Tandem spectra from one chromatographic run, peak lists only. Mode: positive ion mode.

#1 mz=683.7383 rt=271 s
124.077[5]
133.084[10]
177.109[7]
188.103[6]
210.114[4]
337.105[20]
338.107[16]
339.114[5]
365.136[32]
366.140[38]
367.138[11]
451.234[8]
634.357[4]
680.335[6]
681.391[4]
681.741[18]
682.075[16]
683.733[100]

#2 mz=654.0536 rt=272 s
89.055[7]
133.084[7]
177.108[5]
188.099[6]
190.117[3]
210.117[4]
254.140[5]
291.229[3]
311.200[4]
337.105[3]
353.180[6]
365.135[3]
377.252[4]
495.266[3]
651.367[3]
652.048[14]
652.395[15]
654.050[100]

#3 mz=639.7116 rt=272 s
89.056[7]
133.083[5]
144.074[3]
155.097[3]
163.073[8]
165.090[3]
177.108[4]
291.230[4]
297.170[8]
298.169[4]
333.219[5]
365.134[15]
451.226[3]
637.366[12]
637.436[3]
637.711[18]
638.042[15]
639.707[100]

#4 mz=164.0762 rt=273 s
105.030[100]
106.032[9]
164.076[45]

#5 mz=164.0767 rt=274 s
105.030[100]
106.032[10]
164.076[40]

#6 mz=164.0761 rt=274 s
91.051[2]
105.029[100]
106.033[13]
164.077[39]

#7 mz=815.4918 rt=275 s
87.040[1]
89.055[2]
127.142[1]
133.083[4]
155.095[1]
165.089[1]
175.097[1]
177.113[3]
221.149[1]
247.206[1]
291.231[3]
407.203[1]
782.480[2]
804.996[1]
812.479[5]
813.003[14]
813.505[11]
815.487[100]

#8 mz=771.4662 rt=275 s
87.040[1]
89.055[2]
133.084[7]
165.088[1]
175.095[1]
177.110[4]
221.136[4]
243.151[2]
247.204[1]
265.164[2]
291.230[3]
335.259[1]
427.105[3]
451.226[1]
768.454[5]
768.978[14]
769.484[11]
771.460[100]

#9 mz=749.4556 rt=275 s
85.097[1]
89.055[5]
131.066[1]
133.082[6]
146.089[1]
166.087[1]
177.110[4]
199.126[2]
221.138[4]
247.204[2]
265.163[1]
291.234[3]
309.189[1]
407.206[1]
746.440[5]
746.961[11]
747.471[8]
749.448[100]

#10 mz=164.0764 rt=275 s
105.030[100]
106.033[12]
164.077[41]

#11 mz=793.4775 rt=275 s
89.055[3]
124.075[2]
127.145[1]
133.083[6]
165.088[1]
175.094[1]
177.110[4]
188.103[1]
221.135[2]
243.150[2]
291.228[2]
365.134[2]
455.230[2]
760.482[1]
790.462[6]
790.988[16]
791.498[13]
793.473[100]

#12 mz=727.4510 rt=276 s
87.040[15]
89.055[35]
121.061[14]
131.068[12]
133.083[67]
155.097[16]
165.087[16]
177.110[56]
188.102[14]
199.124[16]
221.134[31]
243.150[17]
247.206[21]
265.163[18]
291.231[38]
724.424[47]
724.955[100]
725.458[71]

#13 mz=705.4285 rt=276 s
365.136[100]
366.139[18]
702.940[3]
705.422[24]

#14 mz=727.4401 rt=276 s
87.042[1]
89.055[3]
133.083[7]
155.096[1]
165.089[1]
177.109[4]
199.123[1]
221.138[2]
232.127[1]
243.153[1]
247.204[1]
265.163[1]
291.232[2]
716.447[1]
724.423[3]
724.955[10]
725.458[8]
727.435[100]

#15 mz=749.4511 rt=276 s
89.056[1]
133.083[6]
144.074[1]
155.096[1]
166.087[1]
177.110[4]
199.125[1]
221.139[2]
243.148[1]
247.204[2]
265.164[1]
291.230[2]
407.201[1]
716.951[1]
746.441[3]
746.969[12]
747.469[9]
749.449[100]

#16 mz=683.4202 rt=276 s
89.055[40]
102.063[12]
133.083[70]
155.098[18]
165.089[14]
177.110[62]
199.122[15]
221.136[27]
243.152[17]
247.203[17]
265.163[20]
291.232[23]
365.137[30]
366.139[25]
672.422[13]
680.399[24]
680.928[100]
681.433[76]

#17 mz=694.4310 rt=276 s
89.055[48]
133.083[100]
144.074[58]
166.087[35]
177.110[45]
188.100[37]
221.134[35]
232.134[35]
247.203[33]
254.141[39]
291.232[55]
298.170[30]
333.216[46]
451.230[35]
495.260[34]
691.392[73]
691.895[54]
694.429[39]

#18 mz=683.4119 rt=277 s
89.055[2]
133.083[4]
155.096[1]
177.111[4]
199.125[2]
221.138[2]
243.151[1]
247.205[1]
265.163[1]
291.232[2]
365.137[2]
366.139[2]
672.419[1]
672.922[1]
680.403[2]
680.930[11]
681.434[8]
683.409[100]

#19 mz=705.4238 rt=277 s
89.055[2]
133.082[4]
144.075[1]
155.096[1]
166.086[1]
177.111[3]
199.124[1]
221.136[2]
243.151[1]
291.232[1]
365.136[26]
366.138[5]
451.229[1]
694.429[1]
702.410[2]
702.943[8]
703.446[5]
705.422[100]

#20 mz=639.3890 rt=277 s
89.056[3]
121.062[1]
124.077[1]
133.082[5]
155.097[1]
165.089[1]
177.110[5]
199.124[2]
221.137[2]
243.151[1]
247.205[1]
265.163[1]
291.231[2]
628.388[1]
636.375[3]
636.901[4]
637.405[4]
639.383[100]

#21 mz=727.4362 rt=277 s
89.055[2]
121.060[1]
131.066[1]
133.082[7]
166.090[2]
175.093[1]
177.110[4]
210.115[2]
221.137[1]
227.124[1]
247.200[1]
265.164[1]
291.229[1]
309.185[1]
724.426[2]
724.957[10]
725.453[9]
727.435[100]

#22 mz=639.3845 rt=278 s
89.055[3]
133.083[4]
155.098[1]
165.089[1]
177.109[4]
199.123[2]
221.138[2]
243.152[1]
247.206[1]
265.163[1]
291.232[2]
339.157[1]
628.389[1]
628.892[1]
636.375[3]
636.904[8]
637.403[6]
639.383[100]

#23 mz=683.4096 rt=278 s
89.056[3]
133.082[3]
155.096[1]
165.086[1]
177.110[2]
188.103[1]
210.116[1]
221.137[1]
265.163[1]
291.227[1]
337.110[1]
365.137[2]
672.425[1]
672.908[1]
680.396[2]
680.934[6]
681.433[6]
683.409[100]

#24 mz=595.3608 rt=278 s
89.055[3]
124.077[1]
133.083[5]
155.097[1]
165.089[1]
177.111[3]
188.101[1]
199.123[2]
209.117[1]
221.137[2]
243.152[1]
247.206[1]
291.231[2]
584.864[1]
592.349[3]
592.874[4]
593.378[3]
595.356[100]

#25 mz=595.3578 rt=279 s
89.055[3]
133.083[4]
165.088[2]
166.089[1]
177.110[4]
199.124[1]
221.137[2]
243.150[1]
247.205[1]
291.233[2]
301.153[1]
302.163[1]
584.364[2]
584.865[1]
592.347[2]
592.874[6]
593.378[5]
595.356[100]

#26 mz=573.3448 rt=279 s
85.096[1]
89.055[3]
121.062[1]
124.076[1]
133.083[6]
165.087[1]
166.088[1]
177.111[3]
199.124[1]
221.137[2]
247.204[1]
265.166[1]
291.232[1]
407.204[1]
570.331[2]
570.862[2]
571.362[3]
573.343[100]

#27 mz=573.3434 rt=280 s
85.097[1]
89.055[2]
133.083[5]
155.096[2]
165.089[1]
177.110[2]
199.126[1]
221.136[1]
232.132[1]
247.206[2]
562.353[2]
562.857[1]
570.333[2]
570.668[3]
570.858[3]
571.008[2]
571.341[3]
573.342[100]

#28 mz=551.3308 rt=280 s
85.098[1]
89.055[2]
121.062[1]
133.082[3]
155.096[2]
165.092[1]
166.088[1]
177.112[2]
199.123[2]
221.136[1]
291.234[1]
451.231[1]
477.268[1]
540.345[2]
548.320[2]
548.846[3]
549.354[2]
551.330[100]

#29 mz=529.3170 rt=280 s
89.056[2]
121.063[1]
127.143[1]
133.083[3]
155.097[2]
165.087[1]
166.090[1]
177.110[4]
199.122[1]
221.135[1]
455.757[1]
518.328[1]
526.309[2]
526.645[2]
526.816[3]
526.977[2]
527.338[2]
529.317[100]

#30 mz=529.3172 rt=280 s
89.056[3]
133.082[3]
144.074[2]
165.091[1]
166.088[1]
177.111[2]
199.124[1]
221.137[1]
243.150[1]
291.230[1]
518.326[2]
518.829[1]
526.303[4]
526.641[3]
526.812[3]
526.975[4]
527.317[5]
529.316[100]

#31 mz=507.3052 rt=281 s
85.097[2]
89.055[2]
121.064[1]
127.146[2]
133.084[4]
165.092[1]
166.088[1]
177.111[3]
199.124[1]
221.142[1]
291.232[2]
339.285[3]
407.204[1]
433.243[1]
504.299[3]
504.796[3]
505.327[3]
507.303[100]

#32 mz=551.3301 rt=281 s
89.054[3]
121.061[2]
133.081[3]
146.091[1]
155.093[2]
165.092[1]
177.108[2]
188.103[1]
199.121[2]
291.227[2]
540.339[2]
540.839[1]
548.316[2]
548.387[1]
548.821[3]
548.849[2]
549.335[2]
551.329[100]

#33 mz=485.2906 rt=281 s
85.097[2]
89.056[2]
121.063[1]
127.147[1]
133.083[3]
165.087[3]
177.109[3]
199.124[2]
221.139[1]
243.146[1]
291.237[2]
411.217[1]
474.296[1]
482.285[5]
482.781[3]
483.293[1]
483.385[1]
485.291[100]

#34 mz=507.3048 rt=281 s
85.095[3]
89.055[2]
133.085[5]
165.087[3]
177.111[4]
188.100[1]
232.127[2]
339.290[3]
384.260[1]
417.145[1]
433.247[2]
451.222[1]
471.345[1]
504.300[2]
504.799[3]
505.293[4]
505.789[1]
507.303[100]

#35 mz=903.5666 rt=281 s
87.045[1]
89.060[1]
177.111[1]
192.104[1]
309.190[1]
317.256[1]
580.261[1]
596.951[1]
619.279[1]
817.454[1]
882.609[1]
898.943[1]
899.614[2]
899.982[1]
900.481[1]
900.606[1]
901.622[1]
903.566[100]

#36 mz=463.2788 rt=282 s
85.097[4]
89.056[4]
93.070[2]
124.088[1]
133.083[3]
165.091[2]
177.095[1]
209.106[1]
337.101[1]
389.261[1]
436.165[1]
443.338[2]
460.272[3]
460.377[1]
460.765[3]
461.281[2]
461.328[2]
463.278[100]

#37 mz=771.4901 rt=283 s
133.085[1]
219.135[1]
285.225[1]
355.229[1]
397.063[1]
418.256[1]
475.300[1]
477.318[1]
492.268[1]
507.248[1]
685.385[2]
752.451[1]
767.526[1]
767.572[1]
768.003[1]
769.358[5]
769.471[2]
771.486[100]

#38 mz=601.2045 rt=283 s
133.083[5]
144.075[2]
166.104[2]
169.090[2]
183.125[2]
233.072[2]
248.170[2]
261.153[2]
307.230[2]
318.220[2]
319.222[5]
365.134[4]
381.094[4]
451.223[2]
526.734[2]
541.342[2]
582.343[2]
601.204[100]

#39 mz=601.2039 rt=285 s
137.061[1]
177.109[1]
221.140[1]
233.074[6]
279.227[1]
319.220[1]
341.305[1]
365.135[1]
370.158[1]
381.093[7]
382.098[1]
423.203[1]
479.165[2]
480.168[1]
545.300[1]
598.395[2]
599.354[2]
601.204[100]

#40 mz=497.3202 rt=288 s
81.066[1]
85.093[1]
89.056[1]
109.103[1]
133.083[3]
155.009[7]
155.102[1]
173.012[1]
175.094[1]
188.106[2]
229.043[3]
243.132[1]
395.218[1]
494.347[1]
494.844[2]
495.316[2]
495.355[2]
497.319[100]

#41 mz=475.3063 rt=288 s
89.054[2]
113.130[1]
133.082[2]
144.079[1]
146.086[1]
154.087[2]
155.100[1]
163.072[1]
177.110[2]
188.104[1]
210.117[1]
449.156[1]
454.348[3]
472.189[2]
472.800[2]
473.258[1]
473.346[4]
475.305[100]

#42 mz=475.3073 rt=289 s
85.097[2]
89.055[3]
99.113[1]
133.083[4]
155.097[2]
177.110[3]
188.099[1]
221.140[1]
265.158[1]
373.211[2]
424.348[1]
454.166[1]
455.355[1]
472.178[2]
472.298[2]
472.800[1]
473.344[3]
475.307[100]

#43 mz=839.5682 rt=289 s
798.328[1]
835.614[1]
836.622[2]
837.551[3]
839.569[100]

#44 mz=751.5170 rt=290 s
749.491[1]
751.518[100]

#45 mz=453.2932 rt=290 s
89.055[3]
99.113[1]
111.067[1]
127.146[1]
133.084[5]
141.161[2]
155.094[1]
166.089[1]
177.109[3]
183.211[1]
221.139[1]
241.220[1]
269.066[1]
437.339[1]
450.279[1]
450.788[1]
451.288[1]
453.293[100]

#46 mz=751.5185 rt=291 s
751.375[1]
751.518[100]

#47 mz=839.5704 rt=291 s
133.075[1]
475.288[1]
835.603[1]
836.639[1]
837.549[3]
839.570[100]

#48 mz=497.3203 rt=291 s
89.055[4]
133.084[4]
155.007[3]
155.096[1]
173.019[2]
177.109[2]
188.102[1]
199.125[2]
210.122[1]
221.137[1]
229.045[2]
232.127[1]
406.244[1]
486.327[3]
494.310[3]
494.841[1]
495.312[2]
497.320[100]

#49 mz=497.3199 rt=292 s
87.039[1]
89.055[3]
133.082[2]
155.008[5]
166.086[1]
173.019[1]
177.110[3]
199.123[1]
210.116[1]
221.138[1]
229.047[3]
232.128[1]
243.152[1]
254.140[1]
494.313[2]
494.812[2]
495.318[2]
497.320[100]

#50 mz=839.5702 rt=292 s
835.614[1]
836.630[1]
837.554[1]
839.569[100]

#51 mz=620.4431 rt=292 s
321.239[30]
322.242[7]
393.972[1]
475.994[2]
477.990[2]
540.003[8]
558.016[3]
617.424[2]
620.442[100]

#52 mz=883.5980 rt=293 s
863.618[1]
879.649[1]
880.628[1]
883.597[100]

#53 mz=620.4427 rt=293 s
321.240[25]
322.245[5]
475.987[2]
477.987[2]
540.007[4]
620.442[100]

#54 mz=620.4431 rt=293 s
321.240[6]
477.988[2]
540.007[3]
620.443[100]

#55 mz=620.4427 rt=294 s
477.988[2]
540.005[4]
620.442[100]

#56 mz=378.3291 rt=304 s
85.097[5]
89.056[48]
90.059[7]
99.112[3]
107.067[6]
113.127[3]
127.145[5]
133.082[37]
141.156[3]
151.097[4]
177.109[19]
178.111[8]
183.204[2]
195.120[100]
196.124[13]
197.128[3]
271.258[4]
378.326[14]

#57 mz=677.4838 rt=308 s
82.939[1]
241.106[1]
337.106[7]
338.110[3]
339.145[1]
346.007[1]
351.026[1]
365.139[14]
366.141[3]
397.357[1]
519.842[1]
616.418[1]
622.014[1]
635.413[1]
674.545[1]
675.398[2]
675.473[1]
677.482[100]

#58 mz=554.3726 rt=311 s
89.056[8]
137.036[5]
157.095[6]
157.113[7]
245.064[7]
253.139[5]
262.106[5]
265.166[5]
291.228[6]
318.221[5]
514.253[6]
537.419[6]
543.387[6]
549.793[5]
551.345[14]
551.388[10]
551.631[13]
554.378[100]

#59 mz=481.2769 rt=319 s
123.065[3]
133.079[3]
134.096[3]
158.089[3]
166.077[3]
167.065[3]
221.110[5]
261.178[4]
278.222[3]
331.229[4]
397.341[3]
403.324[3]
425.336[6]
443.356[21]
461.373[4]
479.253[4]
479.351[5]
481.277[100]

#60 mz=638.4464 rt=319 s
137.055[11]
164.152[9]
177.054[50]
177.108[18]
198.110[10]
303.144[10]
337.107[23]
339.266[28]
414.300[100]
415.304[52]
432.330[10]
473.356[15]
531.988[13]
635.361[12]
635.404[18]
635.472[9]
636.425[12]
636.469[9]

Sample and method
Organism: Homo sapiens
Acquired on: maXis
Sample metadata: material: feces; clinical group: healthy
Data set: DrugMetabolism
MassIVE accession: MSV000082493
